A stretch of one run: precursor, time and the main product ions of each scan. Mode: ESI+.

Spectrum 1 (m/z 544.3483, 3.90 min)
70.075 52
86.106 27
110.082 91
116.082 94
120.091 39
127.098 98
138.077 11
155.094 100
156.094 14
156.116 11
183.163 63
211.159 54
217.149 19
223.170 24
229.170 95
230.175 9
239.156 12
244.148 9
245.143 21
251.167 42
252.170 10
279.162 29
284.152 13
287.161 28
302.169 17
325.202 9
326.227 11
348.225 52
365.252 11
392.252 33
393.259 11
399.225 10
416.268 15
433.313 11
461.313 43
489.308 9

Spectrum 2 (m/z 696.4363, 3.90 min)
70.075 25
86.107 14
116.081 15
120.092 15
136.087 10
147.088 24
169.147 24
183.162 13
185.179 11
197.143 18
199.123 17
211.158 12
213.175 14
215.154 17
217.148 13
226.134 26
227.119 43
229.134 10
229.171 64
230.129 16
244.146 100
245.134 34
263.159 11
310.231 12
325.207 19
326.190 14
326.226 16
344.202 61
345.209 14
396.246 16
397.243 10
422.210 20
521.337 9
588.335 10
592.381 10
640.380 11

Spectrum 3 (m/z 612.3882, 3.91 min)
70.075 19
72.091 11
86.107 7
101.081 7
120.092 21
126.066 7
169.146 8
171.162 72
172.165 10
195.127 11
197.143 11
199.123 40
199.158 100
200.161 12
217.148 18
227.118 50
229.133 24
229.169 7
245.140 33
247.145 9
298.231 12
326.192 9
342.201 40
343.205 9
344.203 73
345.206 12
358.234 12
427.295 20
455.291 39
456.293 11
472.318 19
486.298 12
554.364 7
555.361 15
583.357 64
584.359 22

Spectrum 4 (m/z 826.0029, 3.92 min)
169.147 6
197.143 12
199.122 15
227.118 33
229.134 10
229.170 6
230.129 27
244.146 8
245.143 6
247.145 8
296.215 21
298.195 7
331.181 20
342.201 10
344.202 100
345.205 18
395.288 14
397.268 9
430.254 6
454.255 6
455.290 14
472.317 7
486.297 5
496.339 9
527.311 7
555.360 7
583.356 47
584.359 18
608.373 8
626.385 18
627.389 7
682.430 5
707.446 19
708.444 10
725.458 43
726.461 18

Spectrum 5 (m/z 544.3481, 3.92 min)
70.076 35
86.106 12
110.081 33
116.082 55
120.092 23
127.098 48
136.088 9
138.077 6
141.078 13
155.095 54
156.097 6
173.142 7
183.164 25
201.138 8
211.123 5
211.159 14
215.152 6
217.150 13
223.170 13
229.170 100
230.172 11
233.151 6
245.144 10
251.166 15
274.171 5
279.161 13
284.158 8
287.159 10
302.169 7
342.198 5
348.223 20
349.225 5
392.254 11
454.222 6
461.314 19
462.315 5

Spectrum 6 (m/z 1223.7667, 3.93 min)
199.159 5
229.168 10
230.129 7
244.145 6
245.131 6
342.202 14
344.201 20
360.218 5
395.285 7
427.295 5
455.291 16
456.293 5
472.269 12
472.316 5
554.363 5
583.354 46
584.358 16
585.357 6
639.420 7
682.427 11
683.431 5
752.511 17
753.516 8
781.505 5
827.475 10
828.478 6
880.576 54
881.581 25
882.574 9
926.548 100
927.550 42
928.555 17
1025.620 12
1026.626 6
1221.754 13
1223.768 98

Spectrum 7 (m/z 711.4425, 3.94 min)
70.075 9
86.107 7
101.082 6
197.142 7
199.122 34
227.118 47
228.121 6
229.133 18
242.166 5
245.132 10
247.145 10
296.215 9
297.206 8
298.194 26
326.191 8
342.201 16
344.202 100
345.205 18
345.735 5
369.271 7
395.287 5
397.267 35
398.270 8
427.294 7
454.255 6
455.291 17
456.293 5
468.344 6
472.318 7
478.329 5
496.340 34
497.344 10
555.358 6
583.355 36
584.358 13
593.398 6

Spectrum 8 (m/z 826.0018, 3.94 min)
70.075 6
169.146 7
197.143 13
199.122 14
227.117 33
229.133 12
229.171 8
230.129 29
244.145 13
245.141 8
247.145 8
296.215 22
298.194 6
331.180 22
342.202 12
344.202 100
345.204 18
395.288 13
397.267 9
430.254 7
454.254 7
455.291 14
472.317 8
486.298 6
496.339 8
527.313 7
555.358 7
583.355 45
584.358 17
608.373 7
626.384 18
627.387 6
707.445 17
708.447 8
725.457 37
726.460 16

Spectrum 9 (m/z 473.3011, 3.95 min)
70.075 17
86.106 14
91.062 8
110.082 19
116.082 7
118.076 27
120.091 6
136.088 6
145.113 9
167.095 9
169.151 6
174.141 93
175.144 12
183.161 10
185.106 6
199.122 8
211.159 9
215.132 46
215.153 60
216.153 13
217.149 6
229.170 12
230.172 8
231.165 100
232.170 28
243.126 10
245.146 6
259.161 60
260.162 9
296.126 6
296.217 6
298.194 7
360.212 42
361.214 12
397.265 7
473.299 13

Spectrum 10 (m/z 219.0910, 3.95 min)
94.076 3
103.065 7
104.061 12
106.072 2
118.077 7
128.060 17
129.061 3
130.077 85
131.079 10
132.056 100
133.061 4
144.057 3
145.089 7
146.072 33
147.073 3
155.072 3
156.058 25
157.061 3
157.090 16
158.073 21
173.084 10
174.067 14
175.072 4

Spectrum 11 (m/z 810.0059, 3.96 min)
70.075 3
86.107 2
126.066 2
169.147 2
183.162 3
186.137 4
195.127 2
197.142 2
200.153 7
211.159 4
214.135 2
215.154 3
217.148 2
227.117 3
228.148 4
229.170 9
230.130 3
244.145 4
245.135 3
263.155 33
264.159 7
284.143 2
296.217 3
308.214 3
326.228 3
344.201 5
360.213 100
361.216 22
362.220 4
383.252 2
391.258 2
409.268 4
459.285 4
537.330 3
638.386 8
639.387 3

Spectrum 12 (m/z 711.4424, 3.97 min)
70.075 10
86.106 9
101.081 6
120.092 6
169.147 5
197.143 10
199.122 36
227.118 51
228.121 6
229.133 19
229.170 14
230.133 6
245.133 11
247.145 12
296.215 9
297.207 7
298.193 28
299.197 5
326.190 8
342.201 16
344.202 100
345.205 17
369.271 7
397.266 37
398.270 8
427.292 7
454.254 6
455.289 19
468.344 7
472.317 8
496.340 35
497.343 9
555.359 8
583.354 34
584.356 13
593.396 7

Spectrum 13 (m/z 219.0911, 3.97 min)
93.066 4
103.065 6
104.060 18
105.050 3
106.075 5
118.077 3
128.061 18
129.063 4
130.076 86
131.082 10
132.056 100
133.059 8
145.090 8
146.072 30
147.078 3
156.057 26
157.068 3
157.088 20
158.072 33
173.083 14
174.067 14
174.091 3

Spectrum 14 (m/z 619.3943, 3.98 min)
70.076 6
86.107 7
120.091 5
136.087 4
183.164 5
185.179 14
199.121 10
211.161 6
213.174 15
217.148 9
227.118 16
229.132 6
229.171 15
244.143 5
245.140 8
289.960 4
326.194 4
331.973 11
342.200 9
344.201 19
351.977 6
393.992 18
413.999 13
415.994 13
427.290 5
455.292 10
456.013 16
458.010 5
476.019 21
478.014 38
540.034 100
541.038 7
555.356 5
558.046 34
583.355 17
584.356 6

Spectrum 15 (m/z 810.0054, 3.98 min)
70.075 4
86.106 3
116.081 4
169.147 3
183.163 5
186.138 9
195.127 3
197.142 3
200.154 7
211.159 5
214.133 3
215.154 3
217.145 2
227.118 3
228.150 3
229.169 12
230.129 4
244.145 6
245.129 6
263.156 33
264.160 6
284.141 4
308.216 5
326.225 4
344.201 6
360.212 100
361.216 22
362.220 3
409.268 3
583.355 4
638.382 7
643.394 3
643.899 3
700.932 5
701.435 4
701.939 3

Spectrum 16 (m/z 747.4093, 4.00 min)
70.075 7
86.107 7
116.081 8
136.087 4
183.162 2
211.158 2
215.154 2
217.148 1
227.117 1
229.169 3
231.129 3
233.144 100
234.147 16
245.129 4
259.122 2
259.160 2
261.140 52
262.143 8
279.151 10
280.155 2
341.202 1
344.209 4
346.232 3
372.212 11
373.215 2
374.227 2
376.208 37
377.211 8
441.273 4
469.270 18
470.274 5
489.296 2
604.345 7
605.347 3
632.341 6
633.344 3

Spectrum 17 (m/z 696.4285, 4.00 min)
70.075 12
86.106 9
120.092 11
141.115 5
155.131 8
169.146 7
183.126 8
195.127 8
197.143 7
200.153 51
209.106 5
215.154 5
217.147 9
228.150 14
229.171 6
245.130 100
246.134 14
296.215 5
308.215 7
342.201 21
343.203 6
355.185 5
358.232 5
409.268 9
427.295 9
455.289 18
456.295 5
472.318 12
486.297 8
537.330 7
555.358 7
583.355 35
584.360 12
620.374 7
638.385 19
639.386 7

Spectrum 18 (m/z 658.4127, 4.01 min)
70.075 18
84.055 6
86.107 11
101.082 7
120.092 13
169.147 16
183.163 15
195.126 9
197.142 19
199.122 14
211.159 12
217.147 19
227.118 20
229.134 8
229.171 15
245.130 100
246.134 10
247.144 5
296.214 19
308.215 7
314.206 6
342.201 34
343.204 8
344.201 30
358.233 10
395.287 7
427.294 16
455.290 25
456.293 6
472.319 12
486.296 7
555.358 10
583.354 38
584.358 15
638.383 10
656.399 6

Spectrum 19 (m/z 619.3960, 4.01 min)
70.076 7
86.107 6
120.091 5
183.163 4
185.178 13
199.121 8
213.174 17
217.147 6
227.119 11
229.131 7
229.170 10
244.146 6
245.141 6
289.961 5
331.973 8
342.202 8
344.202 17
345.205 4
351.979 6
353.976 5
393.993 16
395.988 4
413.999 12
415.996 12
427.296 5
455.290 10
456.012 17
458.006 5
472.314 4
476.018 22
478.015 35
540.033 100
541.038 10
558.046 36
583.354 13
584.351 4

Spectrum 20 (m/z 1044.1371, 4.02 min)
148.073 3
200.153 3
228.149 3
245.129 100
246.132 12
308.215 3
314.204 2
342.201 9
355.182 7
356.168 4
373.194 7
409.267 2
427.292 3
455.290 10
456.293 3
472.317 6
486.293 4
537.331 3
555.358 4
583.354 37
584.356 13
585.361 3
638.383 8
639.388 3
682.427 3
764.469 2
827.472 42
828.475 19
829.478 5
834.515 2
865.523 6
866.526 3
926.546 3
933.588 3
1032.662 10
1033.666 5

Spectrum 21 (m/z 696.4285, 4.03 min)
70.075 9
86.106 8
120.092 10
148.072 5
155.130 7
183.126 7
183.162 5
195.127 10
197.143 6
200.153 45
201.156 6
211.159 5
215.154 6
217.148 7
228.150 12
229.169 14
245.130 100
246.132 14
296.214 5
308.215 7
342.201 25
355.182 5
358.232 7
409.265 5
427.293 10
455.290 19
456.296 6
472.317 10
486.297 6
537.331 6
555.357 7
583.353 34
584.358 11
620.372 5
638.383 18
639.388 5

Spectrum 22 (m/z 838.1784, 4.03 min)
70.075 6
120.092 4
148.073 3
173.140 4
197.142 6
226.133 7
230.128 5
245.129 100
246.132 12
296.214 6
340.181 13
342.201 12
344.202 4
355.181 6
425.276 4
427.292 6
453.269 14
454.270 4
455.289 13
456.293 4
472.317 7
486.296 4
537.331 4
540.305 4
555.359 5
583.354 32
584.357 13
635.384 5
636.373 4
638.384 10
639.386 4
653.395 16
654.397 6
682.429 4
827.471 15
828.474 7

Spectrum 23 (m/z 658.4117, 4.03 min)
70.075 21
72.091 5
86.107 6
120.092 19
126.066 8
169.146 10
183.163 14
195.127 9
197.142 13
199.122 8
211.159 13
217.148 12
227.117 12
229.132 6
229.169 14
230.129 5
245.129 100
246.132 13
296.215 13
308.214 10
314.206 6
342.202 28
343.202 6
344.202 15
358.235 7
409.270 6
427.296 11
455.291 22
456.294 6
472.316 11
486.296 6
555.359 8
583.354 28
584.352 11
638.383 11
650.421 6

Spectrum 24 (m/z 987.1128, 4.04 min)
70.076 2
148.072 3
209.107 2
211.159 2
229.170 6
244.146 3
245.129 100
246.133 14
247.135 2
314.204 3
342.201 9
343.205 2
344.201 4
355.182 8
356.168 3
373.193 7
427.295 3
455.290 11
456.292 3
472.316 7
486.295 4
549.297 2
555.356 4
573.383 2
583.354 33
584.356 11
585.358 3
638.381 4
650.421 2
682.427 2
751.471 6
752.472 3
827.470 26
828.474 11
829.479 4
947.599 2

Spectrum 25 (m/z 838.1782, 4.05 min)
70.076 6
169.146 4
197.142 5
209.106 4
226.134 8
229.170 7
230.128 6
244.145 4
245.129 100
246.132 14
296.214 7
340.182 13
342.200 15
344.201 6
355.181 5
395.288 4
425.272 5
427.292 6
453.269 13
454.271 4
455.290 15
456.292 5
472.318 7
486.297 5
540.305 5
555.358 4
583.354 37
584.358 13
635.384 5
636.376 5
638.384 11
653.396 15
654.399 6
821.462 4
827.471 16
828.476 8

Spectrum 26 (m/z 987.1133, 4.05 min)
70.076 3
148.073 3
209.106 3
211.158 3
217.148 3
229.169 5
230.129 2
244.145 3
245.129 100
246.132 13
247.134 2
314.204 3
342.200 9
343.204 2
344.202 6
355.183 6
356.167 4
373.193 6
427.294 3
455.289 11
456.294 3
472.316 6
486.295 3
555.358 4
583.354 34
584.358 12
621.913 2
638.385 4
650.421 2
682.426 2
751.471 6
752.478 2
827.471 26
828.475 10
829.477 3
926.544 2

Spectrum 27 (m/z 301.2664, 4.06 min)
81.079 4
84.091 100
85.095 4
85.112 5
95.096 6
129.114 52
130.097 92
131.102 6
147.125 27
155.152 3
284.237 3
301.267 12

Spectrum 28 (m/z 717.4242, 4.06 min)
70.075 8
86.108 9
120.091 6
140.155 11
147.089 8
154.172 7
169.146 23
183.162 12
197.142 12
215.154 17
227.118 11
229.132 7
229.170 29
230.127 6
244.145 100
245.130 55
253.244 41
281.240 69
282.243 8
296.216 9
310.159 9
342.200 12
344.200 11
378.298 21
381.234 11
409.230 18
410.232 5
440.273 26
455.290 12
477.370 25
478.373 6
480.308 6
508.304 14
509.304 6
583.354 27
584.361 13

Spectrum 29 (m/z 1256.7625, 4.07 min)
226.134 5
229.170 5
245.129 83
246.132 11
340.180 8
342.200 10
344.201 14
355.181 8
356.168 7
373.193 11
427.295 4
453.272 13
455.290 14
472.315 6
486.291 5
540.306 6
555.357 6
583.353 60
584.355 19
585.359 4
635.385 9
636.372 7
638.382 9
653.396 43
654.395 15
655.396 4
682.429 7
827.472 100
828.474 48
829.476 13
926.545 18
927.546 9
933.587 4
960.598 4
1032.661 13
1033.663 7

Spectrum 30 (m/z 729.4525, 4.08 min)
70.075 19
86.107 15
120.092 18
155.130 11
169.146 11
183.126 17
197.142 12
199.121 37
200.153 98
201.157 11
217.148 16
227.118 51
228.149 29
229.133 24
229.169 17
245.142 30
247.144 11
296.214 11
308.217 16
342.200 36
344.201 100
345.205 23
358.232 14
409.268 13
427.294 18
455.290 37
456.293 10
472.316 22
486.298 15
537.331 13
555.358 12
583.354 80
584.355 33
620.373 13
638.383 34
639.386 14

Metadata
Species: Staphylococcus aureus
Acquired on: maXis
Preparation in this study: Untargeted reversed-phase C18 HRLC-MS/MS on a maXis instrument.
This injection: method: RP-C18 untargeted LC-MS/MS, maXis; medium: RPMI
Project: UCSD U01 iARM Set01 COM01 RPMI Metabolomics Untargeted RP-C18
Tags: UCSD U01
